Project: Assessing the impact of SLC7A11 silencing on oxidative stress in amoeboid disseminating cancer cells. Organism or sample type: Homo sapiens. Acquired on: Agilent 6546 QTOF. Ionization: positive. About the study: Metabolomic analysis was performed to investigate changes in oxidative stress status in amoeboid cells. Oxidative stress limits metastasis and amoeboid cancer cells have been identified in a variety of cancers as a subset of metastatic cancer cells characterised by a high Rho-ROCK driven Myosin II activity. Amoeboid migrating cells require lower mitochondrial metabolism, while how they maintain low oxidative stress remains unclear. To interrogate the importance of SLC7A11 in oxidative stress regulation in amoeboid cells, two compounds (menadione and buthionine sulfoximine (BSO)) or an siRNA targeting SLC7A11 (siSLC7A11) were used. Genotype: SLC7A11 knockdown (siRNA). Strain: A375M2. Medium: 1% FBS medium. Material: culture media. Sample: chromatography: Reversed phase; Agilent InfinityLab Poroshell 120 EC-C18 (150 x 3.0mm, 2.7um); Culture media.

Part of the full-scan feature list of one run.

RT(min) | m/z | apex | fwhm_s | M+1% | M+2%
0.12 | 741.417 | 7.7e3 | 4 | - | -
0.14 | 428.223 | 8.9e3 | 5 | - | -
0.14 | 927.665 | 7.6e3 | 5 | 59 | -
0.17 | 574.457 | 1.5e4 | 4 | 42 | -
0.17 | 350.889 | 1.0e4 | 3 | - | -
0.19 | 122.070 | 1.5e4 | 4 | - | -
0.19 | 282.903 | 1.1e4 | 4 | - | -
0.19 | 340.374 | 7.4e3 | 4 | - | -
0.21 | 198.939 | 4.5e4 | 5 | 17 | 17
0.21 | 140.916 | 2.3e4 | 6 | - | -
0.21 | 339.371 | 1.9e4 | 6 | - | -
0.21 | 110.008 | 1.7e4 | 27 | - | -
0.21 | 344.873 | 1.7e4 | 5 | - | -
0.21 | 128.018 | 1.2e4 | 6 | - | -
0.21 | 214.926 | 1.1e4 | 6 | - | -
0.21 | 328.895 | 9.7e3 | 4 | - | -
0.21 | 474.830 | 9.0e3 | 5 | - | -
0.21 | 458.853 | 7.8e3 | 4 | - | -
0.21 | 599.361 | 7.2e3 | 7 | - | -
0.21 | 534.383 | 6.7e3 | 4 | 58 | -
0.22 | 143.996 | 1.4e4 | 17 | - | -
0.22 | 162.973 | 8.0e3 | 5 | - | -
0.22 | 126.966 | 6.4e3 | 11 | - | -
0.26 | 555.385 | 1.2e4 | 12 | - | -
0.32 | 140.001 | 1.3e4 | 22 | - | -
0.32 | 627.647 | 1.0e4 | 21 | 61 | -
0.32 | 186.006 | 1.0e4 | 24 | - | -
0.39 | 124.086 | 7.1e3 | 29 | - | -
0.39 | 649.629 | 6.8e3 | 15 | 46 | -
0.46 | 136.930 | 2.7e4 | 10 | - | -
0.46 | 174.877 | 6.7e3 | 28 | - | -
0.49 | 126.127 | 4.6e4 | 17 | 10 | -
0.51 | 160.180 | 1.8e4 | 18 | - | -
0.52 | 143.153 | 1.1e4 | 18 | - | -
0.54 | 120.935 | 2.0e4 | 8 | - | -
0.57 | 204.887 | 8.8e3 | 15 | - | -
0.64 | 274.895 | 6.4e3 | 40 | - | -
0.67 | 101.949 | 2.0e4 | 9 | - | -
0.67 | 282.891 | 7.6e3 | 24 | - | -
0.69 | 352.872 | 6.3e3 | 24 | - | -
0.72 | 298.868 | 2.0e4 | 19 | - | -
0.74 | 236.898 | 3.1e4 | 51 | - | -
0.74 | 117.930 | 1.9e4 | 27 | - | -
0.74 | 126.935 | 1.3e4 | 22 | - | -
0.74 | 252.863 | 7.9e3 | 20 | - | -
0.74 | 450.808 | 6.3e3 | 48 | - | -
0.76 | 380.865 | 8.3e3 | 35 | - | -
0.81 | 510.824 | 9.2e3 | 31 | - | -
0.82 | 436.819 | 8.6e3 | 27 | - | -
0.84 | 207.922 | 1.6e4 | 29 | - | -
0.84 | 109.942 | 6.2e3 | 53 | - | -
0.86 | 302.890 | 3.6e4 | 36 | 6 | -
0.86 | 226.896 | 1.3e4 | 31 | - | -
0.86 | 152.907 | 8.5e3 | 28 | - | -
0.86 | 286.913 | 7.5e3 | 37 | - | -
0.87 | 296.915 | 9.4e3 | 32 | - | -
0.91 | 278.905 | 2.2e4 | 33 | 22 | 11
0.91 | 182.917 | 6.8e3 | 30 | - | -
0.91 | 628.747 | 6.5e3 | 28 | - | -
0.92 | 396.827 | 1.1e4 | 30 | - | -
0.92 | 333.850 | 7.9e3 | 13 | - | -
0.92 | 306.888 | 6.6e3 | 26 | - | -
0.92 | 118.946 | 6.5e3 | 35 | - | -
0.94 | 200.928 | 4.1e4 | 30 | - | -
0.94 | 596.814 | 6.4e3 | 22 | - | -
0.96 | 414.837 | 3.7e4 | 31 | 6 | -
0.96 | 398.872 | 3.3e4 | 31 | - | -
0.96 | 420.854 | 1.4e4 | 35 | - | -
0.96 | 307.883 | 7.2e3 | 20 | - | -
0.96 | 395.864 | 6.9e3 | 22 | - | -
0.97 | 228.922 | 1.9e4 | 30 | - | -
0.97 | 574.833 | 1.2e4 | 33 | - | -
0.97 | 358.880 | 1.2e4 | 30 | - | -
0.97 | 218.888 | 9.1e3 | 50 | - | -
0.99 | 314.877 | 1.2e4 | 31 | - | -
0.99 | 612.780 | 1.1e4 | 31 | - | -
1.01 | 590.800 | 1.7e4 | 38 | - | -
1.04 | 788.740 | 7.0e3 | 35 | - | -
1.04 | 634.770 | 6.5e3 | 6 | - | -
1.06 | 198.917 | 1.9e4 | 35 | - | -
1.06 | 766.763 | 8.0e3 | 53 | - | -
1.07 | 443.791 | 8.5e3 | 40 | - | -
1.11 | 402.858 | 6.9e3 | 31 | - | -
1.19 | 214.926 | 1.7e4 | 12 | - | -
1.21 | 200.937 | 7.4e3 | 32 | - | -
1.27 | 201.101 | 6.3e3 | 51 | - | -
1.29 | 434.842 | 1.1e4 | 47 | - | -
1.32 | 196.916 | 1.4e4 | 17 | - | -
1.32 | 626.768 | 6.6e3 | 39 | - | -
1.36 | 427.826 | 1.0e4 | 41 | - | -
1.36 | 410.816 | 7.9e3 | 41 | - | -
1.37 | 412.860 | 3.6e4 | 39 | - | -
1.37 | 239.965 | 1.1e4 | 52 | - | -
1.37 | 619.753 | 7.2e3 | 39 | - | -
1.37 | 118.946 | 6.2e3 | 25 | - | -
1.41 | 428.826 | 2.7e4 | 48 | - | -
1.42 | 610.804 | 1.1e4 | 29 | - | -
1.42 | 802.731 | 7.3e3 | 27 | - | -
1.42 | 394.849 | 6.5e3 | 38 | - | -
1.47 | 922.004 | 2.1e4 | 95 | 28 | -
1.47 | 123.054 | 8.1e3 | 91 | - | -
1.47 | 418.876 | 7.5e3 | 36 | - | -
1.49 | 121.050 | 3.4e4 | 97 | - | -
1.49 | 126.054 | 1.2e4 | 84 | - | -
1.51 | 211.143 | 1.3e4 | 120 | - | -
1.51 | 603.787 | 7.2e3 | 38 | - | -
1.52 | 405.844 | 1.7e4 | 71 | - | -
1.52 | 786.766 | 8.2e3 | 26 | - | -
1.52 | 128.070 | 6.9e3 | 83 | - | -
1.54 | 962.727 | 8.3e3 | 21 | - | -
1.56 | 750.797 | 6.3e3 | 41 | - | -
1.64 | 552.855 | 2.7e4 | 70 | - | -
1.67 | 1080.742 | 8.4e3 | 40 | - | -
1.71 | 581.807 | 1.9e4 | 42 | - | -
1.71 | 880.821 | 7.1e3 | 35 | - | -
1.71 | 757.770 | 6.7e3 | 33 | 33 | -
1.72 | 1094.731 | 2.0e4 | 43 | 13 | -
1.74 | 902.800 | 2.2e4 | 44 | - | -
1.76 | 728.818 | 9.7e3 | 56 | - | -
1.76 | 1468.635 | 9.6e3 | 44 | 20 | 22
1.76 | 704.859 | 9.2e3 | 34 | - | -
1.76 | 140.957 | 8.7e3 | 63 | - | -
1.76 | 103.955 | 7.8e3 | 36 | - | -
1.77 | 726.838 | 3.1e4 | 48 | - | -
1.77 | 110.939 | 9.9e3 | 52 | - | -
1.79 | 1102.724 | 6.2e3 | 48 | - | -
1.81 | 1078.763 | 2.1e4 | 34 | 9 | 15
1.81 | 528.896 | 2.0e4 | 34 | - | -
1.81 | 1254.727 | 1.1e4 | 30 | - | -
1.82 | 158.968 | 4.3e4 | 70 | - | -
1.82 | 1452.670 | 8.2e3 | 34 | 22 | 28
1.84 | 904.780 | 9.0e3 | 36 | - | -
1.84 | 1298.687 | 7.4e3 | 54 | - | -
1.86 | 1276.707 | 1.4e4 | 43 | 17 | 27
1.86 | 1270.693 | 8.3e3 | 38 | - | -
1.87 | 1100.743 | 2.0e4 | 49 | - | -
1.89 | 918.768 | 2.7e4 | 49 | - | -
1.91 | 252.142 | 1.4e4 | 95 | - | -
1.91 | 160.964 | 1.0e4 | 45 | - | -
1.91 | 178.974 | 9.4e3 | 54 | - | -
1.92 | 924.782 | 2.1e4 | 59 | 11 | -
1.94 | 1330.620 | 6.2e3 | 37 | - | -
1.96 | 1308.640 | 8.6e3 | 57 | 21 | -
1.97 | 1116.709 | 2.3e4 | 61 | 19 | -
1.97 | 1292.672 | 1.9e4 | 53 | - | -
1.99 | 742.805 | 4.1e4 | 66 | - | -
1.99 | 159.963 | 1.1e4 | 63 | - | -
2.01 | 1490.615 | 8.3e3 | 47 | - | -
2.02 | 198.961 | 2.4e4 | 64 | - | -
2.06 | 146.972 | 7.3e3 | 52 | - | -
2.06 | 568.846 | 7.1e3 | 70 | - | -
2.07 | 748.820 | 2.0e4 | 69 | 14 | 12
2.07 | 552.880 | 7.1e3 | 12 | - | -
2.07 | 551.868 | 6.4e3 | 70 | - | -
2.09 | 1254.728 | 6.6e3 | 15 | - | -
2.11 | 1132.677 | 1.4e4 | 66 | - | -
2.19 | 1314.653 | 1.0e4 | 67 | - | -
2.21 | 940.747 | 2.4e4 | 71 | 15 | -
2.21 | 376.901 | 1.6e4 | 9 | - | -
2.21 | 356.892 | 1.2e4 | 74 | - | -
2.21 | 582.814 | 8.7e3 | 63 | - | -
2.22 | 396.896 | 3.0e4 | 74 | - | -
2.24 | 572.858 | 2.7e4 | 71 | - | -
2.24 | 1330.618 | 7.1e3 | 33 | - | -
2.27 | 1122.726 | 8.7e3 | 51 | - | -
2.31 | 391.883 | 8.9e3 | 75 | - | -
2.31 | 392.883 | 8.2e3 | 77 | - | -
2.32 | 375.904 | 1.3e4 | 72 | - | -
2.32 | 946.763 | 1.0e4 | 50 | - | -
2.34 | 406.852 | 2.4e4 | 57 | - | -
2.36 | 1138.691 | 1.2e4 | 53 | - | -
2.39 | 1154.658 | 7.1e3 | 32 | 34 | -
2.41 | 956.715 | 1.7e4 | 73 | - | -
2.41 | 962.730 | 1.1e4 | 45 | 19 | -
2.42 | 202.923 | 1.4e4 | 44 | - | -
2.42 | 978.699 | 7.0e3 | 6 | - | -
2.44 | 394.872 | 8.4e3 | 87 | - | -
2.46 | 764.786 | 2.9e4 | 73 | 10 | 13
2.49 | 418.878 | 8.9e3 | 33 | - | -
2.52 | 372.869 | 3.4e4 | 76 | - | -
2.54 | 354.859 | 6.3e3 | 76 | - | -
2.56 | 394.850 | 7.1e3 | 31 | - | -
2.56 | 398.873 | 6.6e3 | 39 | - | -
2.57 | 588.823 | 3.5e4 | 45 | - | -
2.57 | 786.767 | 1.1e4 | 38 | 17 | -
2.57 | 770.801 | 9.6e3 | 48 | - | -
2.59 | 230.889 | 1.2e4 | 39 | - | -
2.59 | 110.059 | 6.4e3 | 77 | - | -
2.61 | 300.644 | 1.1e4 | 10 | 40 | -
2.61 | 594.840 | 1.0e4 | 36 | - | -
2.61 | 776.243 | 8.4e3 | 8 | 27 | -
2.61 | 291.638 | 7.0e3 | 11 | 47 | -
2.62 | 220.934 | 3.8e4 | 51 | - | -
2.62 | 176.091 | 3.8e4 | 11 | 12 | -
2.62 | 439.212 | 1.8e4 | 7 | 21 | -
2.62 | 212.878 | 9.5e3 | 45 | - | -
2.62 | 614.295 | 8.7e3 | 7 | 47 | -
2.66 | 412.860 | 4.3e4 | 32 | - | -
2.66 | 780.752 | 1.9e4 | 47 | 9 | -
2.66 | 610.805 | 1.2e4 | 24 | - | -
2.66 | 978.694 | 8.3e3 | 37 | - | -
2.67 | 604.790 | 3.4e4 | 11 | - | -
2.67 | 434.843 | 9.9e3 | 19 | - | -
2.67 | 802.730 | 9.8e3 | 13 | - | -
2.67 | 444.798 | 7.3e3 | 27 | - | -
2.69 | 236.898 | 3.1e4 | 6 | - | -
2.69 | 410.816 | 2.7e4 | 4 | - | -
2.69 | 239.965 | 1.8e4 | 6 | 20 | -
2.69 | 642.736 | 1.7e4 | 4 | - | -
2.69 | 197.923 | 1.3e4 | 4 | - | -
2.69 | 414.846 | 1.2e4 | 6 | - | -
2.69 | 136.930 | 1.2e4 | 12 | - | -
2.69 | 413.849 | 1.1e4 | 4 | - | -
2.69 | 420.838 | 1.0e4 | 4 | - | -
2.69 | 321.872 | 9.7e3 | 4 | - | -
2.69 | 546.764 | 9.5e3 | 4 | - | -
2.69 | 218.888 | 9.3e3 | 7 | - | -
2.69 | 200.899 | 9.2e3 | 5 | - | -
2.69 | 527.791 | 8.6e3 | 5 | - | -
2.69 | 313.883 | 8.1e3 | 3 | - | -
2.69 | 432.819 | 7.8e3 | 4 | - | -
2.69 | 840.670 | 7.0e3 | 10 | - | -
2.69 | 430.825 | 6.5e3 | 4 | - | -
2.71 | 224.885 | 3.8e4 | 5 | - | -
2.71 | 100.963 | 3.1e4 | 10 | 13 | 15
2.71 | 126.936 | 2.9e4 | 7 | - | -
2.71 | 216.896 | 2.8e4 | 5 | - | -
2.71 | 340.845 | 2.6e4 | 5 | - | -
2.71 | 332.856 | 2.5e4 | 11 | - | -
2.71 | 185.892 | 2.5e4 | 5 | - | -
2.71 | 233.890 | 2.4e4 | 5 | - | -
2.71 | 225.901 | 2.0e4 | 4 | - | -
2.71 | 102.942 | 1.8e4 | 7 | - | -
2.71 | 177.903 | 1.4e4 | 5 | - | -
2.71 | 447.799 | 1.2e4 | 4 | - | -
2.71 | 439.812 | 1.1e4 | 4 | - | -
2.71 | 343.841 | 8.4e3 | 7 | - | -
2.71 | 122.913 | 7.8e3 | 5 | - | -
2.71 | 178.896 | 7.5e3 | 7 | - | -
2.71 | 450.810 | 6.6e3 | 11 | - | -
2.71 | 217.913 | 6.6e3 | 11 | - | -
2.72 | 244.875 | 2.6e4 | 6 | - | -
2.72 | 109.942 | 2.5e4 | 8 | - | -
2.72 | 466.773 | 2.1e4 | 8 | - | -
2.72 | 359.818 | 1.8e4 | 5 | - | -
2.72 | 512.778 | 1.5e4 | 7 | - | -
2.72 | 168.912 | 1.5e4 | 8 | - | -
2.72 | 458.784 | 1.5e4 | 7 | 28 | -
2.72 | 351.830 | 1.3e4 | 6 | 23 | -
2.72 | 496.800 | 9.6e3 | 13 | - | -
2.72 | 213.870 | 9.4e3 | 5 | - | -
2.72 | 243.858 | 8.9e3 | 6 | - | -
2.72 | 302.891 | 8.5e3 | 10 | - | -
2.72 | 235.870 | 7.3e3 | 5 | - | -
2.72 | 205.882 | 6.7e3 | 10 | - | -
2.72 | 270.873 | 6.6e3 | 13 | - | -
2.74 | 236.886 | 2.9e4 | 12 | - | -
2.74 | 145.909 | 2.8e4 | 12 | - | -
2.74 | 275.866 | 2.3e4 | 9 | - | -
2.74 | 263.848 | 1.6e4 | 8 | - | -
2.74 | 271.837 | 1.5e4 | 6 | - | -
2.74 | 302.862 | 1.3e4 | 8 | - | -
2.74 | 328.826 | 1.1e4 | 11 | - | -
2.74 | 317.842 | 1.1e4 | 9 | - | -
2.74 | 385.817 | 1.1e4 | 10 | 41 | -
2.74 | 401.794 | 9.5e3 | 6 | - | -
2.74 | 386.815 | 8.9e3 | 10 | - | -
2.74 | 286.851 | 8.2e3 | 7 | - | -
2.74 | 158.882 | 8.1e3 | 5 | - | -
2.74 | 255.859 | 7.2e3 | 9 | - | -
2.74 | 374.832 | 7.1e3 | 11 | - | -
2.74 | 146.925 | 7.1e3 | 8 | - | -
2.74 | 154.914 | 7.1e3 | 8 | - | -
2.74 | 280.858 | 7.0e3 | 12 | - | -
2.74 | 320.850 | 6.9e3 | 10 | - | -
2.76 | 210.887 | 3.3e4 | 10 | - | -
2.76 | 382.821 | 2.7e4 | 11 | - | -
2.76 | 320.838 | 1.6e4 | 11 | - | -
2.76 | 309.854 | 1.3e4 | 8 | - | -
2.76 | 160.923 | 1.2e4 | 12 | - | -
2.76 | 393.805 | 1.1e4 | 9 | - | -
2.76 | 165.899 | 7.0e3 | 10 | - | -
2.76 | 301.865 | 6.3e3 | 11 | - | -
2.77 | 267.877 | 2.6e4 | 11 | 28 | -
2.77 | 366.843 | 2.2e4 | 12 | 22 | -
2.77 | 450.796 | 2.0e4 | 12 | 31 | 27
2.77 | 336.816 | 1.5e4 | 11 | - | -
2.77 | 194.910 | 1.1e4 | 12 | 38 | -
2.77 | 203.898 | 7.8e3 | 11 | - | -
2.77 | 442.809 | 6.3e3 | 6 | 53 | -
2.79 | 202.899 | 3.0e4 | 11 | 21 | -
2.79 | 324.867 | 1.3e4 | 13 | 34 | -
2.79 | 137.920 | 1.2e4 | 13 | - | -
2.79 | 158.927 | 7.7e3 | 11 | - | -
2.79 | 112.005 | 6.2e3 | 9 | - | -
2.81 | 344.873 | 4.6e4 | 10 | 9 | -
2.81 | 170.927 | 2.8e4 | 11 | - | -
2.81 | 266.914 | 1.9e4 | 13 | - | -
2.81 | 158.900 | 1.1e4 | 13 | - | -
2.81 | 580.752 | 8.9e3 | 10 | - | -
2.81 | 350.866 | 8.4e3 | 12 | 34 | 40
2.81 | 442.805 | 8.0e3 | 11 | 42 | -
2.81 | 260.888 | 7.2e3 | 11 | - | -
2.81 | 389.846 | 7.0e3 | 9 | - | -
2.81 | 112.921 | 6.7e3 | 11 | - | -
2.81 | 268.876 | 6.5e3 | 12 | - | -
2.82 | 110.008 | 3.0e4 | 13 | - | -
2.82 | 218.909 | 2.5e4 | 11 | - | -
2.82 | 474.830 | 2.4e4 | 8 | 12 | -
2.82 | 259.889 | 1.6e4 | 12 | 37 | -
2.82 | 154.949 | 1.5e4 | 9 | - | -
2.82 | 588.810 | 1.2e4 | 9 | 26 | -
2.82 | 316.879 | 8.3e3 | 9 | 35 | -
2.82 | 127.908 | 8.0e3 | 11 | - | -
2.82 | 397.834 | 7.7e3 | 9 | - | -
2.82 | 583.272 | 7.6e3 | 15 | - | -
2.82 | 186.086 | 6.9e3 | 8 | - | -
2.82 | 202.931 | 6.3e3 | 11 | - | -
2.84 | 246.118 | 3.6e4 | 10 | 14 | -
2.84 | 458.853 | 3.4e4 | 7 | 26 | 23
2.84 | 124.939 | 3.1e4 | 10 | 18 | -
2.84 | 328.896 | 3.1e4 | 9 | 23 | 19
2.84 | 183.962 | 2.6e4 | 7 | - | -
2.84 | 442.875 | 1.8e4 | 8 | 40 | 42
2.84 | 204.097 | 1.6e4 | 11 | - | -
2.84 | 434.817 | 1.3e4 | 11 | 47 | 34
2.84 | 407.186 | 1.2e4 | 20 | 28 | -
2.84 | 312.918 | 1.1e4 | 8 | - | -
2.84 | 144.909 | 1.0e4 | 10 | - | -
2.84 | 414.881 | 6.2e3 | 7 | - | -
2.86 | 425.197 | 4.5e4 | 21 | 17 | -
2.86 | 108.961 | 3.7e4 | 8 | - | -
2.86 | 184.959 | 2.2e4 | 9 | - | -
2.86 | 138.972 | 1.6e4 | 9 | - | -
2.86 | 110.959 | 1.2e4 | 11 | - | -
2.86 | 564.775 | 8.0e3 | 10 | - | -
2.86 | 572.833 | 7.8e3 | 7 | 59 | 50
2.86 | 268.911 | 7.3e3 | 12 | - | -
2.86 | 251.900 | 6.8e3 | 11 | - | -
2.86 | 267.915 | 6.4e3 | 12 | - | -
2.87 | 600.280 | 4.2e4 | 8 | 28 | -
2.87 | 582.270 | 2.7e4 | 11 | - | -
2.87 | 109.962 | 1.3e4 | 8 | - | -
2.87 | 186.921 | 8.3e3 | 10 | - | -
2.87 | 140.969 | 6.3e3 | 8 | - | -
2.89 | 299.038 | 2.9e4 | 4 | - | -
2.89 | 130.085 | 1.9e4 | 5 | - | -
2.89 | 185.059 | 1.4e4 | 4 | - | -
2.91 | 204.895 | 2.8e4 | 4 | - | -
2.91 | 176.883 | 2.0e4 | 4 | - | -
2.91 | 350.830 | 1.8e4 | 3 | - | -
2.91 | 334.853 | 1.7e4 | 5 | - | -
2.91 | 160.906 | 1.3e4 | 4 | - | -
2.91 | 318.874 | 1.1e4 | 4 | - | -
2.91 | 170.944 | 7.7e3 | 8 | - | -
2.92 | 147.112 | 1.2e4 | 6 | - | -
2.92 | 136.921 | 1.1e4 | 4 | - | -
2.92 | 226.890 | 8.4e3 | 4 | - | -
2.92 | 356.846 | 6.4e3 | 3 | - | -
2.94 | 306.850 | 2.2e4 | 4 | - | -
2.94 | 300.833 | 2.1e4 | 4 | - | -
2.94 | 368.820 | 1.4e4 | 4 | - | -
2.94 | 352.842 | 8.4e3 | 5 | - | -
2.96 | 378.828 | 7.2e3 | 6 | - | -
2.97 | 264.897 | 1.4e4 | 5 | - | -
2.97 | 242.915 | 8.5e3 | 6 | - | -
2.97 | 110.070 | 6.3e3 | 7 | - | -
2.99 | 286.879 | 1.0e4 | 4 | - | -
2.99 | 326.868 | 7.3e3 | 4 | - | -
3.01 | 263.144 | 2.7e4 | 5 | - | -
3.01 | 226.950 | 1.8e4 | 4 | - | -
3.01 | 288.920 | 1.0e4 | 3 | - | -
3.01 | 246.118 | 1.0e4 | 5 | - | -
3.01 | 221.123 | 9.1e3 | 4 | - | -
3.02 | 582.270 | 4.8e4 | 4 | 26 | 7
3.02 | 164.929 | 1.9e4 | 4 | - | -
3.02 | 186.911 | 1.6e4 | 4 | - | -
3.02 | 327.049 | 1.2e4 | 3 | - | -
3.04 | 216.921 | 7.3e3 | 4 | - | -
3.14 | 280.090 | 2.4e4 | 4 | - | -
3.14 | 614.296 | 1.1e4 | 5 | 42 | -
3.14 | 221.017 | 1.0e4 | 4 | - | -
3.16 | 219.081 | 2.4e4 | 4 | - | -
3.16 | 197.100 | 6.3e3 | 5 | - | -
3.17 | 283.068 | 2.8e4 | 4 | - | -
3.17 | 164.028 | 2.5e4 | 4 | - | -
3.17 | 104.992 | 7.2e3 | 3 | - | -
3.21 | 261.086 | 1.6e4 | 8 | 8 | 6
3.22 | 383.114 | 3.3e4 | 8 | 16 | 5
3.24 | 205.067 | 1.2e4 | 9 | 9 | -
3.27 | 685.279 | 1.4e4 | 6 | 24 | 16
3.27 | 140.067 | 1.0e4 | 6 | - | -
3.29 | 176.091 | 9.2e3 | 8 | - | -
3.32 | 263.145 | 1.0e4 | 9 | - | -
3.32 | 265.110 | 9.5e3 | 6 | - | -
3.32 | 126.036 | 7.6e3 | 5 | - | -
3.32 | 306.060 | 7.4e3 | 5 | - | -
3.32 | 328.041 | 7.2e3 | 5 | - | -
3.34 | 162.111 | 3.8e4 | 6 | 12 | -
3.34 | 113.028 | 2.1e4 | 5 | 10 | 6
